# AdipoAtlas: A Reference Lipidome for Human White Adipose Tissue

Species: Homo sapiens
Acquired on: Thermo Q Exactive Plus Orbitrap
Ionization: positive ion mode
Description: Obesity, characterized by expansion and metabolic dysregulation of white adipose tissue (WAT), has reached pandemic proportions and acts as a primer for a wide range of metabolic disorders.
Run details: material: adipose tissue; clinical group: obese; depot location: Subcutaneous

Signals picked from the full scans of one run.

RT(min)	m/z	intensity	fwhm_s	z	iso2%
19.28	361.274	6.4e5	12	-	-
19.28	754.574	5.4e5	12	-	-
19.28	788.655	4.9e5	17	-	-
19.29	141.000	5.0e6	8	-	-
19.29	184.073	1.8e6	7	-	-
19.30	667.527	5.4e5	11	-	-
19.31	746.569	2.6e6	10	1	-
19.31	784.582	1.4e6	21	-	-
19.32	878.585	2.3e6	21	1	-
19.32	812.603	1.1e6	16	-	-
19.32	875.622	7.5e5	19	-	-
19.32	768.551	6.5e5	9	1	-
19.32	601.518	5.5e5	15	-	-
19.32	645.564	5.1e5	15	-	-
19.33	146.980	3.2e6	8	-	-
19.33	618.545	2.6e6	11	-	-
19.33	177.055	2.3e6	3	-	-
19.34	160.023	6.6e5	5	-	-
19.36	141.000	4.9e6	3	-	-
19.37	177.055	2.4e6	3	-	-
19.37	214.084	1.6e6	8	-	-
19.38	619.549	1.2e6	11	-	-
19.40	223.096	1.2e6	19	-	-
19.41	623.501	2.9e6	10	1	-
19.41	644.561	1.1e6	17	-	-
19.41	639.475	7.2e5	10	1	-
19.41	798.637	4.7e5	19	-	-
19.41	226.951	1.3e6	8	-	-
19.41	649.516	1.1e6	11	1	-
19.43	118.065	2.0e6	13	-	-
19.44	177.055	2.4e6	4	-	-
19.44	311.258	5.8e5	13	1	-
19.45	573.485	1.1e6	8	1	-
19.46	103.956	1.2e6	63	-	-
19.46	568.530	5.8e5	10	-	-
19.47	146.980	3.5e6	9	-	-
19.47	214.084	1.7e6	8	-	-
19.52	118.065	2.0e6	9	-	-
19.52	214.084	1.9e6	14	-	-
19.53	141.000	5.4e6	12	-	-
19.53	125.986	1.0e6	37	-	-
19.54	159.011	2.2e6	26	-	-
19.55	146.980	3.2e6	6	-	-
19.55	160.023	7.7e5	16	-	-
19.59	667.527	2.4e6	14	-	-
19.59	659.501	2.4e6	21	1	11
19.59	1212.034	2.3e6	13	-	-
19.59	666.603	2.0e6	13	1	18
19.59	114.092	1.7e6	3	-	-
19.59	1238.049	1.3e6	12	-	-
19.59	625.559	8.8e5	8	-	-
19.59	780.589	8.3e5	7	1	-
19.59	831.694	8.1e5	8	-	-
19.59	663.514	8.1e5	15	-	-
19.59	651.532	6.4e5	11	1	-
19.59	686.502	6.1e5	10	1	-
19.59	711.514	5.9e5	5	1	-
19.59	936.704	5.0e5	7	1	-
19.60	643.588	5.0e6	9	1	-
19.60	669.613	2.1e6	12	1	-
19.60	621.545	1.9e6	9	1	17
19.60	569.514	8.1e5	11	-	-
19.60	627.534	5.2e5	7	-	-
19.60	570.546	5.2e5	12	1	-
19.60	341.296	5.0e5	8	-	-
19.61	141.000	5.0e6	5	-	-
19.61	159.030	1.2e6	28	-	-
19.61	664.577	4.7e5	8	1	-
19.62	160.023	8.4e5	4	-	-
19.62	647.579	7.6e5	8	1	-
19.63	341.305	6.2e5	10	1	-
19.63	1267.075	5.4e5	11	-	-
19.63	714.524	5.2e5	12	-	-
19.64	595.529	5.5e6	10	1	10
19.64	662.571	5.1e6	10	1	-
19.64	624.555	2.0e6	9	-	-
19.64	685.498	1.1e6	15	-	-
19.64	121.123	8.4e5	113	-	-
19.64	620.521	6.9e5	12	-	-
19.65	552.507	5.5e6	9	1	6
19.65	633.485	4.2e6	18	-	-
19.65	662.511	2.2e6	15	-	-
19.65	1213.037	2.1e6	11	1	25
19.65	594.545	1.6e6	10	1	9
19.65	1241.060	1.5e6	12	1	38
19.65	1239.053	1.3e6	12	1	-
19.65	986.720	1.1e6	8	1	28
19.65	1187.021	7.3e5	11	-	-
19.65	337.273	6.8e5	9	-	-
19.66	668.530	9.8e5	13	-	-
19.66	640.588	2.5e6	16	-	-
19.66	177.055	2.4e6	9	-	-
19.67	118.065	1.8e6	3	-	-
19.67	215.089	1.8e6	183	-	-
19.68	141.000	5.6e6	4	-	-
19.70	825.684	5.4e5	16	1	-
19.72	634.489	1.7e6	19	-	-
19.72	1186.018	8.2e5	13	-	-
19.72	630.618	6.0e5	8	1	-
19.72	599.501	5.1e5	14	-	-
19.73	214.085	1.5e6	9	-	-
19.73	664.588	1.2e6	11	1	-
19.73	761.654	8.9e5	12	1	-
19.73	832.240	6.1e5	9	-	-
19.74	223.096	1.4e6	24	-	-
19.76	141.000	5.1e6	15	-	-
19.76	607.470	5.5e5	15	-	-
19.78	600.569	1.7e6	9	1	12
19.79	214.084	1.5e6	7	-	-
19.79	159.011	2.3e6	34	-	-
19.80	669.543	1.2e6	10	1	-
19.83	796.638	6.3e5	16	-	-
19.84	773.653	5.4e6	16	1	-
19.84	177.055	2.8e6	15	-	-
19.86	146.980	3.5e6	15	-	-
19.87	775.659	7.0e5	15	-	-
19.87	620.598	7.0e5	10	1	-
19.88	730.574	1.4e6	11	1	11
19.88	795.634	1.3e6	12	-	-
19.89	772.621	4.1e6	17	1	12
19.89	821.650	2.1e6	16	1	17
19.89	125.986	1.1e6	11	-	-
19.89	994.716	6.5e5	9	1	22
19.90	605.512	9.1e5	15	-	-
19.90	794.603	7.2e5	16	-	-
19.91	214.095	1.4e6	20	-	-
19.91	105.954	5.7e5	147	-	-
19.92	146.980	3.6e6	3	-	-
19.92	288.922	8.1e5	22	-	-
19.93	628.603	1.8e6	9	1	7
19.93	626.572	5.4e5	10	1	-
19.94	223.096	1.4e6	13	-	-
19.95	646.613	5.6e6	9	1	11
19.95	631.527	9.2e5	9	1	14
19.96	177.055	2.6e6	2	-	-
19.96	226.951	1.8e6	25	-	-
19.96	684.569	1.3e6	9	1	-
19.97	600.556	4.8e5	24	-	-
20.00	746.606	7.7e5	18	-	-
20.04	141.000	5.4e6	5	-	-
20.05	594.582	9.9e5	11	-	-
20.05	616.564	8.3e5	10	1	15
20.05	184.073	1.3e6	7	-	-
20.05	160.023	7.3e5	9	-	-
20.06	177.055	2.7e6	9	-	-
20.08	141.000	5.1e6	9	-	-
20.11	836.167	9.6e5	12	-	-
20.11	184.073	1.7e6	2	-	-
20.11	904.657	1.6e6	17	1	7
20.11	851.640	1.2e6	17	-	-
20.11	775.640	9.6e5	13	-	-
20.14	223.096	1.4e6	9	-	-
20.15	903.653	2.8e6	18	-	-
20.15	177.055	2.7e6	7	-	-
20.15	184.073	1.9e6	10	-	-
20.15	774.637	1.8e6	17	-	-
20.15	748.621	1.3e6	19	-	-
20.15	602.587	1.1e6	9	1	-
20.15	970.725	8.8e5	9	1	32
20.15	832.663	7.7e5	10	-	-
20.15	852.643	7.1e5	17	-	-
20.15	838.676	5.6e5	12	-	-
20.15	104.107	5.5e5	37	-	-
20.15	426.319	5.0e5	10	-	-
20.16	620.597	2.6e6	9	1	11
20.16	214.084	2.0e6	20	-	-
20.17	642.579	2.3e6	11	1	9
20.21	214.095	1.6e6	14	-	-
20.21	125.986	1.2e6	37	-	-
20.22	766.655	6.1e5	16	1	21
20.23	223.096	1.3e6	6	-	-
20.23	749.624	6.6e5	19	-	-
20.23	771.610	5.7e5	13	-	-
20.24	214.085	1.6e6	16	-	-
20.27	141.000	5.1e6	7	-	-
20.27	103.956	1.1e6	15	-	-
20.28	177.055	2.6e6	5	-	-
20.30	159.011	2.2e6	7	-	-
20.32	184.073	2.1e6	3	-	-
20.32	823.661	4.8e5	15	-	-
20.34	223.096	1.3e6	4	-	-
20.35	159.011	2.3e6	14	-	-
20.36	214.095	1.8e6	9	1	-
20.36	215.089	1.8e6	34	-	-
20.37	810.152	8.4e5	12	-	-
20.38	877.638	2.6e6	17	1	18
20.38	184.073	2.1e6	4	-	-
20.38	827.699	1.5e6	16	1	15
20.38	825.624	1.1e6	17	1	13
20.38	816.647	9.3e5	19	1	18
20.38	823.160	9.1e5	15	-	-
20.41	214.095	1.5e6	9	-	-
20.41	160.023	7.3e5	22	-	-
20.42	508.545	5.5e5	11	-	-
20.43	214.084	1.9e6	9	-	-
20.43	806.648	9.2e5	11	1	17
20.44	177.055	2.7e6	10	-	-
20.44	184.073	1.5e6	8	-	-
20.44	223.096	1.4e6	9	-	-
20.45	141.000	5.5e6	15	-	-
20.45	149.023	2.6e6	101	-	-
20.46	102.092	2.8e6	31	-	-
20.46	103.956	1.1e6	14	-	-
20.49	214.095	1.5e6	12	-	-
20.53	149.023	2.6e6	2	-	-
20.53	601.517	1.6e6	9	1	7
20.53	790.633	4.8e5	15	1	-
20.54	339.289	1.0e6	12	1	-
20.54	596.561	8.2e5	10	1	-
20.54	617.491	4.8e5	9	-	-
20.62	632.634	5.4e6	10	1	10
20.62	671.558	1.7e6	10	1	-
20.62	816.704	7.2e5	11	-	-
20.62	146.980	3.5e6	31	-	-
20.62	654.616	2.6e6	8	1	12
20.62	223.096	1.5e6	6	-	-
20.62	630.579	4.9e5	9	1	43
20.63	214.084	1.9e6	10	-	-
20.63	666.603	9.6e5	11	-	-
20.67	114.092	1.7e6	67	-	-
20.67	603.532	1.1e6	12	1	10
20.68	656.595	2.2e6	9	1	9
20.68	634.613	1.5e6	9	1	12
20.68	616.603	5.6e5	9	1	-
20.69	214.095	1.4e6	9	1	-
20.70	598.577	5.3e5	11	-	-
20.71	640.587	4.8e6	10	1	10
20.71	605.550	2.4e6	9	1	9
20.71	577.517	5.8e5	10	-	-
20.74	661.517	1.8e6	11	-	-
20.74	579.535	1.6e6	9	1	8
20.74	341.305	6.3e5	9	-	-
20.75	615.575	5.5e5	10	1	-
20.76	619.527	3.4e6	10	1	9
20.76	146.980	3.3e6	2	-	-
20.76	662.520	8.6e5	11	1	-
20.77	214.084	1.8e6	19	-	-
20.77	223.096	1.5e6	9	-	-
20.78	614.572	1.4e6	10	-	-
20.79	635.501	6.6e5	11	1	-
20.82	628.600	3.2e6	9	1	11
20.82	644.574	4.8e5	9	1	-
20.83	102.092	3.3e6	29	-	-
20.83	177.055	3.0e6	14	-	-
20.86	160.023	7.3e5	14	-	-
20.87	125.986	1.3e6	18	-	-
20.88	789.685	1.0e6	11	1	-
20.88	671.614	3.2e6	11	-	-
20.88	630.618	1.3e6	9	-	-
20.88	820.663	6.1e5	9	1	-
20.89	223.096	1.6e6	6	-	-
20.91	648.629	4.1e6	9	1	11
20.91	686.585	1.0e6	11	1	-
20.91	672.617	8.3e5	11	1	-
20.91	631.622	5.6e5	10	-	-
20.91	166.011	5.4e5	160	-	-
20.92	223.096	1.5e6	8	-	-
20.93	141.000	5.5e6	7	1	-
20.96	823.666	3.7e6	15	-	-
20.96	146.980	3.3e6	6	-	-
20.96	891.653	8.2e5	17	1	-
20.96	911.731	5.3e5	20	1	-
20.96	825.672	4.7e5	12	-	-
20.97	214.085	1.6e6	13	-	-
20.97	103.956	1.3e6	25	-	-
20.98	159.030	1.3e6	24	-	-
21.00	824.669	1.7e6	15	-	-
21.00	114.092	1.7e6	31	-	-
21.00	540.293	6.2e5	16	1	-
21.06	146.980	3.3e6	6	-	-
21.07	102.128	5.7e5	132	-	-
21.07	226.951	2.8e6	33	-	-
21.09	644.595	3.9e6	10	1	-
21.09	604.603	9.6e5	10	1	-
21.09	660.569	5.9e5	9	1	-
21.09	867.704	4.8e5	28	1	-
21.10	622.613	2.2e6	10	-	-
21.13	105.954	6.1e5	132	-	-
21.13	623.616	1.1e6	9	1	-
21.13	672.617	6.7e5	11	1	-
21.16	159.030	1.3e6	4	-	-
21.16	160.023	8.5e5	15	-	-
21.17	630.618	1.1e6	10	-	-
21.18	648.629	3.5e6	11	1	12
21.18	686.584	9.3e5	11	-	-
21.20	125.986	1.2e6	37	-	-
21.21	214.095	1.7e6	14	-	-
21.23	118.065	2.0e6	4	-	-
21.24	146.980	3.3e6	10	-	-
21.24	177.055	3.1e6	8	-	-
21.25	141.000	5.5e6	9	-	-
21.27	121.123	1.1e6	108	-	-
21.28	226.951	3.1e6	15	-	-
21.29	223.096	1.6e6	27	-	-
21.30	146.980	3.3e6	5	-	-
21.30	620.634	1.5e6	9	1	13
21.30	642.616	9.5e5	9	1	13
21.32	118.065	2.0e6	7	-	-
21.33	103.956	1.2e6	20	-	-
21.36	214.095	1.8e6	9	-	-
21.37	160.023	7.7e5	6	-	-
21.38	146.980	3.1e6	3	-	-
21.38	214.085	1.8e6	20	-	-
21.39	834.679	1.2e6	10	1	-
21.39	841.715	5.4e5	19	-	-
21.43	146.980	3.1e6	4	-	-
21.43	214.095	1.6e6	11	-	-
21.44	905.669	1.9e6	10	1	-
21.44	184.073	5.6e5	8	-	-
21.45	853.655	5.2e5	10	1	-
21.46	817.706	3.4e6	14	1	-
21.46	184.073	6.2e5	7	-	-
21.48	164.013	1.2e6	148	-	-
21.51	869.720	1.3e6	20	1	-
21.51	843.704	8.1e5	11	1	-
21.51	118.065	1.9e6	17	-	-
21.51	864.765	5.6e5	15	1	-
21.52	199.189	1.8e6	20	-	-
21.53	103.956	1.1e6	9	-	-
21.58	141.000	5.3e6	7	-	-
21.58	145.017	9.2e5	148	-	-
21.58	160.023	8.1e5	12	-	-
21.61	689.569	5.7e5	10	-	-
21.62	658.610	1.8e6	10	1	-
21.62	895.735	1.5e6	31	1	-
21.62	636.629	9.7e5	10	1	-
21.62	710.629	7.9e5	9	-	-
21.62	715.584	7.5e5	10	1	11
21.62	684.613	4.8e5	11	1	-
21.64	214.095	1.4e6	9	-	-
21.64	163.028	5.1e5	198	-	-
21.65	146.980	3.1e6	4	-	-
21.65	214.084	2.0e6	11	-	-
21.71	149.023	2.8e6	74	-	-
21.71	103.956	1.1e6	58	-	-
21.72	736.644	8.7e5	15	1	18
21.72	890.780	6.2e5	17	-	-
21.72	921.751	4.8e5	28	1	24
21.73	656.631	1.5e6	9	1	12
21.73	186.044	1.2e6	205	-	-
21.73	741.600	1.1e6	16	1	16
21.74	114.092	1.8e6	24	-	-
21.74	164.013	1.0e6	15	-	-
21.75	634.649	2.5e6	9	-	-
21.75	647.558	9.5e5	12	1	-
21.78	635.653	1.2e6	9	-	-
21.81	214.084	1.9e6	17	-	-
21.82	216.923	8.5e5	74	-	-
21.83	118.065	1.7e6	2	-	-
21.83	114.092	1.7e6	6	-	-
21.83	214.095	1.7e6	7	-	-
21.84	146.980	3.1e6	2	-	-
21.88	146.980	2.9e6	7	-	-
21.88	114.092	1.9e6	2	-	-
21.88	118.065	1.8e6	5	-	-
21.91	114.092	1.7e6	10	-	-
21.92	767.615	5.7e5	20	-	-
21.96	149.023	2.9e6	12	-	-
21.96	214.084	2.3e6	9	-	-
21.96	118.065	1.8e6	4	-	-
21.97	829.714	6.8e5	25	-	-
22.01	672.626	3.7e6	10	1	-
22.01	146.980	2.9e6	8	-	-
22.01	805.706	2.4e6	8	1	15
22.01	650.644	2.0e6	9	-	-
22.01	121.123	1.3e6	38	-	-
22.01	164.013	9.8e5	91	-	-
22.01	632.634	6.8e5	10	1	-
22.01	688.600	5.8e5	9	1	-
22.01	403.357	4.8e5	10	1	-
22.04	651.648	8.4e5	9	-	-
22.08	721.577	1.5e6	10	1	10
22.08	699.595	1.4e6	10	1	11
22.10	288.922	1.2e6	177	-	-
22.11	118.065	1.9e6	34	-	-
22.13	252.045	6.2e5	40	-	-
22.16	214.095	1.8e6	35	1	-
22.17	159.030	1.3e6	21	-	-
22.19	177.055	3.3e6	6	-	-
22.20	149.023	3.2e6	37	-	-
22.20	223.096	1.7e6	43	-	-
22.21	146.980	2.7e6	12	-	-
22.21	164.921	4.8e5	148	-	-
22.22	199.189	1.9e6	35	-	-
22.22	121.123	1.3e6	15	-	-
22.22	214.085	1.8e6	10	-	-
22.22	913.725	5.8e5	11	-	-
22.24	141.000	5.5e6	3	-	-
22.28	866.780	4.7e5	11	-	-
22.28	897.751	2.6e6	13	1	17
22.28	871.736	1.4e6	10	1	18
22.28	892.796	9.8e5	15	1	-
22.28	923.767	8.5e5	12	1	-
22.31	145.017	8.1e5	57	-	-
22.31	220.935	8.0e5	179	-	-
22.32	160.023	9.1e5	18	-	-
22.34	114.092	1.8e6	26	-	-
22.35	976.778	5.5e5	12	-	-
22.38	215.089	1.9e6	107	-	-
22.38	160.023	8.2e5	3	-	-
